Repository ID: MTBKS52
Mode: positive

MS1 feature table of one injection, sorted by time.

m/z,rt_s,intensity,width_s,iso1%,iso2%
636.257,879,7.9e1,3,-,-
724.318,880,8.3e1,4,-,-
780.193,880,5.6e1,3,-,-
366.608,880,2.5e1,4,-,-
606.561,880,1.6e1,3,-,-
1305.509,880,1.5e1,3,-,-
724.327,880,7.5e1,4,-,-
388.120,880,6.2e1,5,-,-
721.333,880,6.2e1,3,-,-
387.115,880,3.7e1,4,-,-
601.378,880,3.3e1,7,-,-
101.075,880,2.8e1,6,-,-
819.196,880,2.3e1,3,-,-
497.279,881,4.2e1,5,-,-
483.238,881,3.6e1,3,-,-
616.367,881,3.5e1,8,-,-
989.457,881,2.4e1,11,-,-
312.256,881,2.0e1,7,-,-
383.171,881,4.4e1,7,-,-
617.379,881,4.2e1,5,-,-
433.214,881,2.6e1,6,-,-
284.899,881,2.5e1,4,-,-
615.364,881,2.5e1,5,-,-
547.353,881,2.4e1,5,-,-
578.169,881,2.3e1,4,-,-
534.465,881,1.7e1,5,-,-
470.441,881,1.7e1,4,-,-
223.985,882,4.3e1,2,-,-
354.318,882,4.0e1,4,-,-
600.381,882,3.5e1,5,-,-
547.363,882,2.7e1,5,-,-
726.432,882,8.8e1,6,-,-
101.077,882,2.7e1,13,-,-
673.384,882,2.0e1,4,-,-
552.507,882,1.7e1,5,-,-
314.269,883,5.9e1,10,-,-
578.529,883,2.0e1,8,-,-
245.872,883,2.9e1,4,-,-
145.955,883,2.6e1,11,-,-
639.094,883,2.6e1,4,-,-
450.248,883,1.4e1,5,-,-
184.985,884,8.8e1,27,-,-
483.248,884,2.3e1,5,-,-
618.549,884,1.6e1,3,-,-
536.475,884,1.5e1,5,-,-
540.165,884,4.5e1,6,-,-
580.542,884,2.2e1,8,-,-
522.490,884,1.6e1,5,-,-
968.486,884,1.6e1,4,-,-
337.259,884,1.5e1,3,-,-
532.434,885,2.0e1,5,-,-
468.263,885,1.9e1,7,-,-
582.198,885,1.9e1,2,-,-
494.789,885,1.5e1,6,-,-
592.535,885,1.4e1,5,-,-
506.225,885,3.3e1,4,-,-
1023.409,885,1.7e1,3,-,-
969.502,885,1.6e1,5,-,-
143.963,886,6.7e1,5,-,-
182.967,886,6.3e1,8,-,-
140.999,886,5.7e1,18,-,-
743.374,886,4.1e1,6,-,-
241.884,886,2.8e1,5,-,-
559.362,886,1.7e1,6,-,-
486.267,886,1.6e1,4,-,-
449.247,886,5.6e1,5,-,-
291.603,886,2.9e1,3,-,-
158.968,886,2.0e1,3,-,-
506.440,887,2.7e1,12,-,-
590.533,887,1.8e1,3,-,-
467.247,887,6.8e1,9,-,-
485.253,887,4.5e1,5,-,-
113.968,887,3.1e1,8,-,-
383.172,887,2.2e1,3,-,-
454.402,887,1.6e1,4,-,-
354.325,888,5.3e1,3,-,-
223.985,888,4.3e1,6,-,-
967.471,888,1.9e1,6,-,-
455.205,888,6.0e1,5,-,-
851.469,888,5.8e1,3,-,-
455.699,888,2.3e1,4,-,-
715.135,888,1.6e1,4,-,-
634.593,888,1.6e1,4,-,-
184.983,889,8.8e1,4,-,-
868.496,889,5.3e1,5,-,-
527.403,889,5.2e1,3,-,-
454.711,889,5.1e1,4,-,-
673.386,889,2.7e1,7,-,-
580.530,889,2.1e1,6,-,-
576.525,889,1.9e1,6,-,-
484.457,889,1.6e1,6,-,-
648.596,889,1.5e1,4,-,-
696.824,889,1.4e1,4,-,-
302.968,889,5.9e1,11,-,-
639.095,889,2.9e1,4,-,-
313.901,889,2.5e1,3,-,-
483.236,889,2.0e1,2,-,-
682.101,889,1.8e1,10,-,-
606.557,889,1.7e1,7,-,-
291.608,890,2.1e1,6,-,-
158.959,891,2.4e1,5,-,-
492.431,891,1.8e1,8,-,-
485.260,891,4.5e1,10,-,-
449.237,891,4.5e1,9,-,-
524.484,891,3.0e1,6,-,-
494.445,892,3.6e1,6,-,-
582.185,892,1.9e1,4,-,-
270.092,892,3.1e1,7,-,-
633.376,892,3.0e1,3,-,-
615.372,892,2.9e1,7,-,-
468.250,892,1.8e1,5,-,-
599.371,893,3.7e1,6,-,-
590.524,893,2.5e1,4,-,-
534.467,893,2.4e1,10,-,-
538.153,893,2.1e1,3,-,-
540.517,893,2.0e1,5,-,-
576.513,893,1.8e1,4,-,-
239.225,893,1.5e1,6,-,-
641.080,893,1.4e1,3,-,-
684.111,893,1.4e1,5,-,-
617.378,894,3.9e1,8,-,-
311.248,894,3.1e1,5,-,-
538.503,894,2.8e1,13,-,-
566.524,894,2.6e1,8,-,-
137.971,894,1.6e1,7,-,-
602.524,894,1.5e1,4,-,-
593.547,894,1.5e1,5,-,-
243.881,894,6.6e1,13,-,-
600.380,894,6.3e1,13,-,-
141.989,894,6.3e1,4,-,-
512.494,894,2.3e1,6,-,-
140.961,894,2.1e1,5,-,-
594.559,894,1.7e1,13,-,-
504.419,894,1.5e1,6,-,-
601.392,895,2.9e1,12,-,-
544.452,895,2.0e1,5,-,-
594.545,895,1.7e1,4,-,-
239.235,895,1.5e1,8,-,-
158.964,895,3.3e1,6,-,-
686.456,895,2.4e1,3,-,-
542.177,895,2.4e1,8,-,-
291.605,895,1.9e1,5,-,-
538.167,895,1.7e1,6,-,-
223.988,896,5.5e1,7,-,-
548.489,896,2.2e1,3,-,-
468.240,896,1.5e1,3,-,-
508.248,896,4.0e1,5,-,-
284.904,896,3.5e1,9,-,-
579.524,896,1.6e1,3,-,-
140.998,897,7.0e1,10,-,-
241.879,897,5.9e1,12,-,-
466.237,897,2.0e1,4,-,-
608.556,897,2.0e1,8,-,-
927.195,897,1.9e1,7,-,-
647.389,897,1.4e1,3,-,-
145.958,897,4.9e1,11,-,-
124.968,897,1.5e1,4,-,-
564.513,898,3.2e1,6,-,-
245.873,898,3.2e1,6,-,-
311.241,898,2.8e1,7,-,-
580.171,898,2.7e1,5,-,-
245.880,899,3.1e1,11,-,-
622.585,899,2.3e1,8,-,-
541.169,899,8.5e1,7,-,-
138.984,899,2.5e1,4,-,-
525.487,899,1.7e1,5,-,-
614.359,900,8.0e1,3,-,-
334.153,900,4.5e1,5,-,-
578.526,900,2.8e1,6,-,-
494.452,900,2.6e1,6,84,-
604.548,900,2.3e1,4,-,-
648.589,900,1.4e1,7,-,-
829.447,900,8.3e1,4,-,-
341.906,900,2.9e1,6,-,-
543.171,900,2.8e1,3,-,-
568.553,900,2.1e1,6,-,-
636.592,900,1.8e1,3,-,-
818.385,900,1.8e1,2,-,-
243.880,901,6.8e1,16,-,-
465.240,901,5.9e1,10,-,-
518.447,901,2.6e1,5,-,-
617.369,901,2.6e1,6,-,-
606.564,901,2.2e1,4,-,-
163.995,901,2.1e1,3,-,-
337.305,901,6.6e1,6,-,-
499.296,901,3.6e1,4,-,-
385.184,901,2.8e1,3,-,-
560.474,901,2.7e1,7,-,-
146.983,901,2.2e1,3,-,-
730.468,902,5.6e1,8,-,-
562.499,902,4.1e1,5,-,-
767.387,902,3.1e1,10,53,-
581.543,902,1.5e1,5,-,-
510.470,902,4.2e1,9,-,-
608.570,902,2.5e1,6,-,-
498.469,902,2.4e1,5,-,-
302.968,902,2.3e1,4,-,-
470.451,902,1.6e1,2,-,-
544.467,902,1.5e1,5,-,-
520.450,903,3.6e1,5,-,-
140.962,903,2.5e1,4,-,-
468.432,903,2.0e1,5,-,-
593.544,903,1.6e1,4,-,-
141.988,903,8.9e1,5,-,-
562.488,903,3.3e1,5,-,-
137.969,903,2.5e1,11,-,-
110.524,903,2.1e1,20,-,-
567.520,903,1.6e1,2,-,-
609.223,904,3.3e1,3,-,-
596.585,904,2.1e1,4,-,-
542.190,904,1.8e1,4,-,-
546.461,904,1.8e1,3,-,-
140.995,904,9.2e1,8,-,-
621.230,904,4.8e1,4,-,-
508.460,904,4.0e1,15,-,-
286.898,904,3.2e1,6,-,-
809.345,904,1.9e1,4,-,-
713.438,905,7.3e1,8,-,-
154.976,905,3.1e1,6,-,-
385.682,905,1.7e1,2,-,-
142.990,905,4.5e1,9,-,-
767.367,905,3.4e1,4,-,-
733.400,905,3.2e1,6,-,-
114.019,905,3.0e1,13,-,-
580.550,905,2.9e1,4,-,-
156.993,905,2.7e1,12,-,-
580.170,905,2.2e1,8,-,-
302.889,905,1.8e1,4,-,-
163.994,905,1.8e1,4,-,-
579.543,905,1.6e1,6,-,-
586.509,905,1.5e1,4,-,-
115.970,906,5.8e1,14,-,-
976.486,906,3.7e1,12,-,-
284.903,906,4.8e1,9,-,-
522.466,906,4.3e1,5,-,-
496.454,906,3.5e1,14,50,-
494.448,906,3.3e1,5,-,-
270.274,906,2.0e1,5,-,-
558.454,906,1.9e1,4,-,-
302.960,906,1.7e1,7,-,-
207.018,906,1.7e1,5,-,-
609.574,906,1.4e1,3,-,-
604.539,907,2.6e1,4,-,-
558.466,907,2.0e1,5,-,-
101.077,907,5.3e1,10,-,-
975.491,907,4.7e1,13,59,-
241.879,907,4.4e1,7,-,-
518.435,907,2.5e1,5,-,-
354.916,907,2.0e1,11,-,-
187.999,907,2.0e1,4,-,-
539.506,907,2.0e1,8,-,-
600.508,907,1.5e1,8,-,-
245.877,908,3.9e1,8,-,-
566.525,908,3.9e1,5,-,-
541.164,908,3.8e1,5,-,-
314.264,908,3.4e1,3,-,-
146.983,908,3.2e1,7,-,-
239.228,908,1.9e1,3,-,-
186.977,908,8.3e1,24,-,-
313.893,908,4.7e1,15,-,-
578.525,908,4.4e1,3,-,-
183.963,908,3.0e1,5,-,-
554.528,908,2.4e1,4,-,-
103.962,908,1.6e1,7,-,-
560.480,909,3.1e1,14,-,-
526.502,909,2.8e1,5,46,-
599.383,909,2.4e1,5,-,-
656.549,909,1.6e1,5,-,-
125.978,909,1.5e1,3,-,-
311.248,909,1.5e1,5,-,-
224.990,909,2.0e1,7,-,-
528.519,909,1.4e1,3,-,-
588.508,910,3.0e1,7,-,-
498.469,910,2.9e1,6,-,-
163.994,910,2.8e1,6,-,-
518.445,910,2.3e1,6,-,-
646.595,910,2.2e1,4,-,-
178.990,910,2.0e1,11,-,-
662.608,910,1.4e1,4,-,-
165.992,910,5.7e1,33,-,-
540.499,910,3.2e1,5,-,-
256.908,910,2.3e1,2,-,-
286.891,910,1.9e1,3,-,-
716.145,910,1.8e1,8,-,-
977.503,910,1.5e1,6,-,-
145.959,911,6.2e1,18,-,-
600.384,911,3.9e1,4,-,-
552.512,911,3.8e1,20,-,-
608.577,911,3.7e1,3,-,-
574.493,911,3.2e1,4,-,-
590.518,911,3.0e1,7,-,-
465.233,911,2.9e1,8,-,-
617.378,911,2.7e1,3,-,-
599.371,911,2.7e1,3,-,-
602.530,911,2.6e1,6,-,-
525.489,911,2.5e1,8,-,-
616.365,911,2.3e1,3,-,-
593.528,911,1.4e1,4,-,-
515.320,911,4.8e1,6,-,-
606.560,911,4.0e1,7,-,-
138.983,911,3.7e1,13,-,-
447.226,911,3.6e1,11,-,-
638.597,911,2.6e1,6,-,-
300.895,911,2.5e1,4,-,-
662.583,911,1.5e1,6,-,-
515.331,912,5.8e1,9,-,-
871.438,912,3.8e1,3,-,-
284.905,912,3.7e1,16,-,-
636.593,912,2.5e1,4,-,-
554.512,912,2.4e1,5,-,-
113.524,912,1.9e1,4,-,-
970.541,912,1.6e1,3,-,-
223.986,912,8.0e1,32,-,-
538.506,912,4.0e1,13,-,-
125.974,912,2.2e1,4,-,-
100.017,913,6.7e1,39,-,-
562.493,913,3.9e1,6,52,-
568.535,913,2.6e1,5,-,-
185.991,913,1.9e1,4,-,-
564.507,913,4.5e1,6,-,-
453.764,913,4.0e1,15,-,-
167.986,913,2.3e1,14,-,-
506.230,913,1.7e1,6,-,-
561.482,913,1.6e1,4,-,-
630.546,913,1.4e1,5,-,-
453.752,914,3.6e1,6,-,-
496.445,914,3.4e1,5,-,-
618.558,914,2.9e1,7,-,-
518.436,914,2.2e1,6,-,-
113.969,914,7.1e1,52,-,-
115.971,914,6.0e1,24,-,-
564.519,914,5.2e1,7,-,-
830.461,914,4.8e1,9,-,-
313.895,914,3.7e1,11,-,-
245.872,914,3.6e1,5,-,-
540.512,914,3.1e1,3,-,-
567.519,914,2.1e1,6,-,-
549.486,914,1.9e1,5,-,-
313.262,915,5.0e1,8,-,-
824.495,915,2.8e1,4,-,-
582.551,915,2.7e1,3,-,-
619.577,915,1.8e1,4,-,-
101.513,915,5.6e1,35,-,-
715.138,915,2.6e1,6,-,-
602.517,915,2.4e1,5,-,-
637.628,915,1.4e1,4,-,-
590.205,916,8.8e1,3,-,-
471.304,916,5.6e1,9,45,-
101.015,916,4.3e1,36,-,-
633.399,916,2.8e1,6,-,-
137.967,916,2.8e1,21,-,-
618.550,916,2.7e1,8,-,-
482.443,916,2.4e1,12,-,-
548.492,916,5.1e1,6,-,-
427.278,916,4.4e1,6,-,-
578.528,916,4.1e1,7,-,-
308.281,916,2.5e1,4,-,-
558.463,916,2.5e1,12,-,-
648.597,916,2.4e1,5,-,-
973.497,916,2.3e1,4,-,-
183.968,916,2.3e1,4,-,-
621.571,916,1.9e1,4,-,-
507.238,917,5.6e1,4,-,-
341.920,917,4.4e1,7,-,-
509.471,917,2.2e1,6,-,-
542.535,917,2.1e1,4,-,-
601.389,917,2.0e1,5,-,-
547.471,917,1.5e1,6,-,-
100.963,917,2.4e1,21,-,-
639.108,917,1.9e1,5,-,-
109.525,917,1.5e1,8,-,-
574.500,918,4.1e1,8,-,-
520.452,918,3.3e1,5,-,-
577.521,918,2.5e1,3,-,-
507.437,918,1.7e1,6,-,-
186.974,918,8.2e1,3,-,-
144.985,918,6.3e1,30,-,-
265.246,918,5.4e1,4,-,-
357.285,918,4.5e1,3,-,-
496.464,918,3.7e1,3,-,-
602.531,918,3.5e1,7,-,-
584.444,918,2.4e1,3,-,-
458.806,918,2.4e1,7,-,-
125.977,918,1.9e1,7,-,-
468.432,918,1.9e1,8,-,-
521.455,918,1.9e1,3,-,-
592.230,919,8.6e1,5,-,-
615.218,919,5.3e1,3,-,-
510.477,919,4.3e1,8,-,-
560.092,919,3.3e1,3,-,-
512.493,919,3.2e1,7,-,-
527.504,919,1.8e1,4,-,-
596.580,919,3.5e1,4,-,-
620.565,919,3.3e1,13,-,-
163.994,919,3.2e1,8,-,-
553.525,919,2.3e1,16,-,-
828.459,920,3.6e1,5,-,-
183.962,920,2.4e1,9,-,-
154.967,920,2.2e1,4,-,-
642.567,920,1.6e1,4,-,-
